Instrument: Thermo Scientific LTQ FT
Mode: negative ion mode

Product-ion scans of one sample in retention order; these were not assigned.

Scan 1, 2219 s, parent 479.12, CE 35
433.05, 100

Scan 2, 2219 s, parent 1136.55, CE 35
1090.24, 100

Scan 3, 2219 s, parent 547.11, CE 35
268.98, 2
433.09, 9
434.12, 3
478.02, 1
500.79, 100
503.16, 2

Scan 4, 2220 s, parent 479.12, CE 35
433.04, 100

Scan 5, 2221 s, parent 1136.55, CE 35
1090.25, 100

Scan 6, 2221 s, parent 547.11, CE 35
268.96, 4
433.07, 11
434.15, 2
477.94, 1
500.77, 100
503.12, 4

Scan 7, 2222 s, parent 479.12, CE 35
433.03, 100

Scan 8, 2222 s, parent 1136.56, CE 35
1088.30, 1
1090.22, 100

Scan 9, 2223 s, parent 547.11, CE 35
269.12, 15
270.09, 2
271.07, 2
287.05, 2
346.04, 2
417.17, 4
433.01, 8
434.10, 2
477.97, 5
499.77, 6
500.83, 100
501.76, 2
503.11, 13
504.06, 4

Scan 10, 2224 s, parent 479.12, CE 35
388.01, 1
432.98, 100

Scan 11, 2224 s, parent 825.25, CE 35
271.10, 2
300.05, 9
300.98, 6
559.14, 3
591.11, 5
592.17, 2
609.18, 6
693.21, 2
723.09, 55
724.19, 17
741.04, 100
742.12, 31
779.02, 2
807.16, 2

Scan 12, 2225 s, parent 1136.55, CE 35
1088.15, 2
1089.68, 15
1090.32, 100
1091.29, 1

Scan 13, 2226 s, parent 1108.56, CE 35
1062.27, 100

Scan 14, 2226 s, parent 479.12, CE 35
291.02, 1
388.04, 2
432.99, 100

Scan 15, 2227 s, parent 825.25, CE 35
271.02, 2
300.03, 10
301.03, 7
559.23, 2
591.14, 7
609.17, 6
693.28, 2
723.03, 57
724.08, 19
741.10, 100
742.18, 31
779.18, 4
780.32, 2
807.05, 2

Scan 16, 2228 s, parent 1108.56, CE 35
1062.30, 100

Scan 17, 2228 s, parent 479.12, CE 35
291.05, 3
388.04, 4
431.90, 3
432.96, 100

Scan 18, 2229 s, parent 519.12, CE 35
271.01, 15
472.90, 2
474.95, 100

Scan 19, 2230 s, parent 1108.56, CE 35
1062.22, 100

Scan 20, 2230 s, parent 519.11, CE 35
271.08, 14
474.93, 100
475.82, 1

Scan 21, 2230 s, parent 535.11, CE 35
473.27, 2
488.97, 2
490.97, 100
492.06, 1
504.13, 2

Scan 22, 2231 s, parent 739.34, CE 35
491.27, 35
533.18, 61
575.09, 2
582.15, 2
634.92, 3
692.25, 2
693.19, 13
694.49, 13
695.24, 100
696.31, 6
715.08, 3
715.93, 2
719.12, 2
720.16, 2

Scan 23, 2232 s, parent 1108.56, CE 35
1062.28, 100

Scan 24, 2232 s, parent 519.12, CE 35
271.00, 16
474.99, 100
488.25, 1

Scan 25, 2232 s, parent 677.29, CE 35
520.12, 22
521.10, 8
585.08, 12
599.14, 8
617.14, 94
618.17, 33
627.04, 11
628.18, 8
643.09, 30
644.39, 18
645.20, 100
646.18, 41
659.10, 53
660.11, 23

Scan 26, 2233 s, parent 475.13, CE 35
271.01, 100
272.05, 6

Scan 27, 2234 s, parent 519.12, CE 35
271.03, 15
474.93, 100

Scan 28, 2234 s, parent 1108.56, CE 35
1062.28, 100

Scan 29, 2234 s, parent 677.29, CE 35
520.09, 23
521.21, 7
585.12, 12
599.27, 6
617.12, 95
618.10, 32
627.16, 15
628.19, 7
643.07, 26
644.07, 9
645.18, 100
646.15, 41
659.11, 51
660.13, 19

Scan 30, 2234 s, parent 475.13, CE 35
271.04, 100
272.12, 3
295.11, 1

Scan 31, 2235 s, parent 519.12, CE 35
271.10, 14
474.98, 100

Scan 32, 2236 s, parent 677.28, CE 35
520.02, 20
521.07, 7
585.11, 14
599.24, 6
617.10, 98
618.18, 35
627.12, 12
628.21, 6
643.06, 26
644.09, 9
645.15, 100
646.15, 34
659.06, 53
660.22, 17

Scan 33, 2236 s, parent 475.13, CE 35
270.98, 100
272.07, 4

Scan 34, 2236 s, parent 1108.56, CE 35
1060.43, 1
1062.24, 100

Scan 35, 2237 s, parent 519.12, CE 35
271.04, 15
474.99, 100

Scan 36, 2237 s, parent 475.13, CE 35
270.97, 100
272.06, 3

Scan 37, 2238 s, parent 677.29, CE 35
520.04, 19
521.00, 7
585.00, 11
599.16, 7
617.14, 94
618.18, 32
627.20, 12
628.27, 5
643.10, 23
644.06, 8
645.13, 100
646.19, 31
659.08, 51
660.08, 18

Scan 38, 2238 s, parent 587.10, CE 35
496.93, 2
540.77, 100
542.90, 9

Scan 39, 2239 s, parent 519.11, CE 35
271.06, 15
474.96, 100

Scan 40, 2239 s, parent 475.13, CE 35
271.01, 100
272.00, 4

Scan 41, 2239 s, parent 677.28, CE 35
520.08, 20
521.17, 6
585.05, 14
599.14, 8
617.15, 88
618.22, 32
627.12, 15
628.24, 6
643.15, 28
644.06, 8
645.14, 100
646.20, 32
659.08, 49
660.08, 16

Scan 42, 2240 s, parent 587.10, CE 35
496.80, 2
540.83, 100
542.16, 2
542.91, 6

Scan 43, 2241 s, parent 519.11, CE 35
270.99, 16
474.95, 100

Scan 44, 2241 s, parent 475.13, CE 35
271.02, 100
271.98, 5

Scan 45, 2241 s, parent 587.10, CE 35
496.70, 2
540.78, 100
542.89, 8

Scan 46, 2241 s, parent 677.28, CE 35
520.02, 22
585.16, 11
599.16, 8
617.10, 94
618.08, 29
627.17, 16
628.20, 7
632.89, 6
643.07, 28
644.30, 18
645.17, 100
646.27, 32
659.06, 51
660.12, 19

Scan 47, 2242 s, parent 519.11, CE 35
271.04, 15
475.00, 100

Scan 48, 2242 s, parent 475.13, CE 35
271.05, 100
272.07, 5

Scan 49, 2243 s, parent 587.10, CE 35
496.70, 1
540.79, 100
542.91, 7

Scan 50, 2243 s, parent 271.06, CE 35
92.95, 2
106.95, 4
118.90, 3
124.98, 2
150.86, 100
151.83, 7
164.89, 5
176.87, 25
177.96, 2
227.02, 3

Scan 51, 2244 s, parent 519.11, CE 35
271.08, 15
474.90, 100

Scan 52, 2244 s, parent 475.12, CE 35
271.00, 100
271.95, 5

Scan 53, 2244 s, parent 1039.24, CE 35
474.92, 70
518.80, 100
991.23, 1
992.13, 1
993.11, 4
994.18, 2
995.09, 2

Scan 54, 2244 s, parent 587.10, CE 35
496.74, 2
540.77, 100
542.87, 7

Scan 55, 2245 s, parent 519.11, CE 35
271.01, 16
474.98, 100

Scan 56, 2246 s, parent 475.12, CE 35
271.02, 100
272.03, 3

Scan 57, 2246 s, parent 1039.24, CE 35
475.08, 66
518.74, 100
991.21, 3
993.29, 2
994.97, 2

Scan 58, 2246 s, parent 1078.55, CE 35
988.87, 2
1032.23, 100

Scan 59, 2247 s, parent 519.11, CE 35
271.02, 14
474.97, 100

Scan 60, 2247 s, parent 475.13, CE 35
271.02, 100
271.96, 5

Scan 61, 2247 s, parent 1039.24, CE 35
474.97, 71
518.76, 100
603.20, 1
993.12, 2
994.41, 1
995.19, 1

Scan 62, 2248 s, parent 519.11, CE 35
271.10, 17
474.93, 100

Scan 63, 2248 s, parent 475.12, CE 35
271.02, 100
271.98, 4

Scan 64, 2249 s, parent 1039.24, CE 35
474.98, 67
518.73, 100
603.28, 2
990.95, 1
992.23, 2
993.40, 1
995.04, 1

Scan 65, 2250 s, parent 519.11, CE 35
270.99, 15
474.94, 100

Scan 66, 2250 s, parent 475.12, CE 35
271.01, 100
271.94, 5

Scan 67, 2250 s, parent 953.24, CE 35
270.98, 40
431.02, 4
432.42, 3
433.16, 14
475.06, 86
476.00, 1
518.73, 100
519.78, 2
907.18, 1

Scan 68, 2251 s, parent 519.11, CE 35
271.02, 15
475.00, 100

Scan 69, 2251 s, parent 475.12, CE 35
271.03, 100
271.98, 4

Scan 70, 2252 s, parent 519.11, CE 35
271.06, 13
475.02, 100

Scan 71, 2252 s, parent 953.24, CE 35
271.14, 36
430.96, 2
432.99, 15
475.01, 87
518.68, 100

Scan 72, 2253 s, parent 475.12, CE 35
270.98, 100
272.00, 3

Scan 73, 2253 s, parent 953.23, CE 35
271.09, 45
433.06, 17
474.91, 95
518.69, 100

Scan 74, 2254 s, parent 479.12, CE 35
271.10, 2
272.08, 4
273.18, 3
274.25, 3
432.98, 100

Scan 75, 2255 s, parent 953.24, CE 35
270.99, 36
432.48, 2
433.11, 15
474.94, 85
518.70, 100
519.67, 1

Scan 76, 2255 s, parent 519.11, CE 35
271.05, 14
475.01, 100

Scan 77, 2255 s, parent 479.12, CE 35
271.08, 3
272.03, 2
272.96, 3
274.06, 2
433.04, 100

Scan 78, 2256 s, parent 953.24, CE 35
271.11, 38
433.10, 17
474.98, 83
518.80, 100
908.05, 2

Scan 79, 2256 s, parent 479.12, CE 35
271.02, 2
272.01, 2
272.95, 2
433.04, 100

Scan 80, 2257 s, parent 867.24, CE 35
271.00, 50
431.02, 27
432.96, 100
506.83, 1
668.11, 2
709.98, 2
711.18, 1
820.02, 2
821.15, 2

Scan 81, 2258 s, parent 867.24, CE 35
271.00, 56
431.05, 8
432.97, 100
668.07, 2
669.26, 1

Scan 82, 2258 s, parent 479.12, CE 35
271.99, 2
273.11, 1
432.96, 100

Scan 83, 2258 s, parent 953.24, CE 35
271.02, 37
432.97, 20
475.02, 88
518.74, 100
907.14, 1
908.69, 1

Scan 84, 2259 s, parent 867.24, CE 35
271.01, 54
431.08, 9
433.04, 100
668.14, 3
703.00, 2
704.31, 1
710.07, 3
820.24, 2
823.03, 1

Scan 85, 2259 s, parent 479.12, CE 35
272.13, 1
273.14, 1
433.01, 100

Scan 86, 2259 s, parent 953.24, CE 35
271.02, 40
433.11, 19
475.05, 96
518.73, 100
908.28, 2

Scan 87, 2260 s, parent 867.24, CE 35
271.04, 51
431.07, 9
432.93, 100
433.55, 1
630.03, 1
668.07, 2
702.90, 3
704.13, 2
710.10, 1
819.49, 2
821.07, 2
823.43, 2

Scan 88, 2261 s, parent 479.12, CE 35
433.00, 100

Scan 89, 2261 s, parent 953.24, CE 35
270.99, 42
433.03, 18
474.99, 100
516.95, 2
518.74, 94
580.83, 1
742.86, 2
791.22, 1
905.00, 3
906.09, 1
907.18, 5
908.42, 3
909.38, 1

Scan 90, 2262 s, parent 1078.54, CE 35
1032.24, 100

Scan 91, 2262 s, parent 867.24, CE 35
271.04, 55
431.12, 15
432.39, 21
433.05, 100
467.97, 4
630.06, 3
668.04, 17
669.18, 3
703.03, 5
703.78, 4
710.14, 7
818.82, 3
819.95, 4
848.04, 3
